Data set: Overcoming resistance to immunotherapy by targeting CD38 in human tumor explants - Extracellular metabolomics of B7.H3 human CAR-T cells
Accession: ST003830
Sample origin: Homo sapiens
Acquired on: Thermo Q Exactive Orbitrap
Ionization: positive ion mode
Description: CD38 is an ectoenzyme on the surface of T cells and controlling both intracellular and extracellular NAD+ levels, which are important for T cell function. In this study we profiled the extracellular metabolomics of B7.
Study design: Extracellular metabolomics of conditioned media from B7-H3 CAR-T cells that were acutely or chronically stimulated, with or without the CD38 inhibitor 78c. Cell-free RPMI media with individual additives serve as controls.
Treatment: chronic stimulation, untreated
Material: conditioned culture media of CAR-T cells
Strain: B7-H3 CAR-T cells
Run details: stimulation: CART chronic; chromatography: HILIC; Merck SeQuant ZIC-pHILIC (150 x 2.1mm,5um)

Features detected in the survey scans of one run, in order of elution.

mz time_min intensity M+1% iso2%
510.227 5.17 8.2e5 35 -
332.112 5.17 6.2e5 - -
312.095 5.17 4.8e5 - -
152.047 5.17 4.7e5 - -
288.092 5.17 4.3e5 - -
254.141 5.17 3.8e5 - -
259.137 5.17 3.8e5 - -
237.196 5.17 3.4e5 - -
273.108 5.17 3.3e5 - -
209.118 5.19 3.3e6 - -
195.077 5.19 2.1e6 - -
248.094 5.19 1.3e6 - -
102.055 5.19 1.1e6 - -
214.091 5.19 8.7e5 - -
291.127 5.19 3.9e5 - -
152.071 5.19 3.8e5 - -
126.060 5.19 3.7e5 - -
192.092 5.21 1.6e6 - -
214.072 5.21 9.9e5 - -
138.055 5.21 7.7e5 - -
330.082 5.21 5.0e5 - -
156.070 5.21 5.0e5 - -
408.188 5.21 4.2e5 - -
319.043 5.21 4.0e5 - -
189.087 5.21 3.6e5 - -
112.087 5.23 1.5e6 - -
141.110 5.23 7.5e5 - -
141.071 5.23 6.9e5 - -
183.077 5.23 6.8e5 - -
315.103 5.23 6.5e5 - -
109.076 5.23 6.3e5 - -
140.082 5.23 5.6e5 - -
412.129 5.23 4.1e5 - -
285.125 5.23 3.3e5 - -
118.086 5.24 3.4e6 - -
292.125 5.24 1.9e6 - -
156.066 5.24 1.9e6 - -
123.081 5.24 1.2e6 - -
240.109 5.24 8.4e5 - -
124.063 5.24 7.9e5 - -
176.092 5.24 7.7e5 - -
122.071 5.24 4.1e5 - -
234.097 5.24 3.5e5 - -
157.067 5.26 2.0e6 - -
410.181 5.26 2.0e6 - -
101.041 5.26 1.7e6 - -
409.185 5.26 1.4e6 - -
175.077 5.26 1.2e6 - -
228.098 5.26 1.2e6 - -
273.084 5.26 1.1e6 - -
308.155 5.26 1.0e6 - -
200.055 5.26 9.8e5 - -
202.217 5.26 5.9e5 - -
132.066 5.26 5.8e5 - -
511.138 5.26 5.6e5 - -
185.056 5.26 5.3e5 - -
145.047 5.26 5.2e5 - -
89.071 5.26 4.9e5 - -
231.044 5.26 4.8e5 - -
124.057 5.26 4.4e5 - -
218.102 5.26 4.4e5 - -
110.035 5.26 4.0e5 - -
392.287 5.26 4.0e5 - -
134.081 5.26 4.0e5 - -
514.155 5.26 3.8e5 - -
142.050 5.28 1.7e6 - -
124.087 5.28 1.6e6 - -
509.218 5.28 1.4e6 - -
127.056 5.28 1.4e6 - -
118.067 5.28 5.8e5 - -
308.117 5.28 5.4e5 - -
261.040 5.28 5.1e5 - -
168.066 5.28 4.8e5 - -
100.044 5.28 4.6e5 - -
364.136 5.28 4.5e5 - -
321.082 5.28 3.8e5 - -
282.118 5.28 3.6e5 - -
156.085 5.28 3.5e5 - -
217.155 5.28 3.5e5 - -
199.108 5.28 3.4e5 - -
160.025 5.28 3.3e5 - -
177.000 5.28 3.2e5 - -
340.141 5.28 3.2e5 - -
295.066 5.30 2.8e6 - -
130.159 5.30 2.6e6 13 -
137.041 5.30 1.8e6 - -
154.098 5.30 1.1e6 - -
119.035 5.30 7.0e5 - -
178.072 5.30 6.1e5 - -
310.114 5.30 5.3e5 - -
137.055 5.30 4.6e5 - -
201.074 5.30 3.7e5 - -
211.071 5.30 3.6e5 - -
175.002 5.32 2.9e6 - -
273.125 5.32 2.8e6 16 -
272.129 5.32 7.0e5 - -
137.003 5.32 6.0e5 - -
124.040 5.32 5.1e5 - -
222.124 5.32 4.9e5 - -
183.069 5.32 4.3e5 - -
186.160 5.32 4.1e5 - -
302.104 5.32 4.0e5 - -
370.078 5.32 3.9e5 - -
138.074 5.32 3.6e5 - -
424.216 5.34 2.7e6 18 -
324.182 5.34 1.7e6 - -
423.219 5.34 1.3e6 - -
266.104 5.34 1.2e6 - -
262.165 5.34 1.1e6 - -
415.098 5.34 1.0e6 - -
298.115 5.34 7.9e5 - -
428.156 5.34 7.7e5 - -
174.090 5.34 6.6e5 - -
323.186 5.34 6.4e5 - -
234.149 5.34 5.8e5 - -
173.084 5.34 5.2e5 - -
315.119 5.34 4.6e5 - -
427.160 5.34 3.7e5 - -
132.085 5.36 6.1e5 - -
175.097 5.36 5.0e5 - -
380.172 5.36 5.0e5 - -
366.137 5.36 4.2e5 - -
269.137 5.36 3.4e5 - -
345.130 5.38 4.4e5 - -
173.100 5.38 4.4e5 - -
514.313 5.38 3.4e5 - -
132.142 5.40 1.6e6 - -
169.097 5.40 1.1e6 - -
217.097 5.40 1.0e6 - -
120.045 5.40 3.3e5 - -
126.066 5.42 1.9e6 - -
132.094 5.42 1.5e6 - -
86.117 5.42 4.3e5 - -
371.237 5.42 3.6e5 - -
232.135 5.42 3.4e5 - -
136.076 5.44 1.5e6 - -
275.158 5.44 4.4e5 - -
132.061 5.45 2.5e6 - -
258.108 5.45 1.6e6 - -
133.108 5.45 1.3e6 - -
86.075 5.45 6.5e5 - -
317.140 5.45 5.0e5 - -
192.066 5.47 2.5e6 - -
86.094 5.47 1.8e6 - -
132.085 5.47 1.5e6 - -
343.063 5.47 4.9e5 - -
217.119 5.47 4.0e5 - -
231.074 5.47 3.4e5 - -
144.102 5.49 2.2e6 - -
111.055 5.49 1.0e6 - -
291.170 5.49 7.7e5 - -
146.060 5.49 6.5e5 - -
210.079 5.49 4.4e5 - -
74.060 5.49 4.0e5 - -
138.116 5.51 1.6e6 - -
241.082 5.51 5.1e5 - -
245.150 5.53 1.4e6 - -
291.081 5.53 4.6e5 - -
132.143 5.55 2.7e6 - -
132.117 5.55 9.3e5 - -
102.066 5.55 8.4e5 - -
289.139 5.55 7.1e5 - -
86.118 5.55 7.1e5 - -
131.937 5.55 4.8e5 - -
86.088 5.55 4.8e5 - -
75.031 5.55 3.8e5 - -
132.078 5.55 3.4e5 - -
230.114 5.57 1.6e6 - -
142.069 5.57 8.4e5 - -
420.150 5.57 7.4e5 - -
132.268 5.57 4.2e5 - -
269.124 5.59 5.4e5 - -
132.012 5.59 3.3e5 - -
270.145 5.61 5.8e5 - -
227.086 5.63 5.5e5 - -
132.061 5.65 1.9e6 - -
159.076 5.65 3.9e5 - -
137.082 5.65 3.7e5 - -
99.055 5.65 3.2e5 - -
134.110 5.67 9.4e5 - -
112.112 5.67 3.2e5 - -
130.050 5.68 5.3e5 - -
308.117 5.68 4.5e5 - -
276.069 5.68 3.7e5 - -
198.113 5.68 3.5e5 - -
200.165 5.70 3.1e6 14 -
307.113 5.70 1.1e6 - -
320.134 5.70 9.4e5 - -
212.103 5.70 4.6e5 - -
257.077 5.70 3.7e5 - -
125.071 5.72 3.0e6 9 -
199.089 5.72 9.1e5 - -
151.144 5.72 5.9e5 - -
249.108 5.72 4.1e5 - -
138.055 5.72 3.3e5 - -
202.119 5.74 1.4e6 - -
277.066 5.74 1.2e6 - -
215.066 5.74 8.7e5 - -
163.071 5.74 8.5e5 - -
128.954 5.74 5.6e5 - -
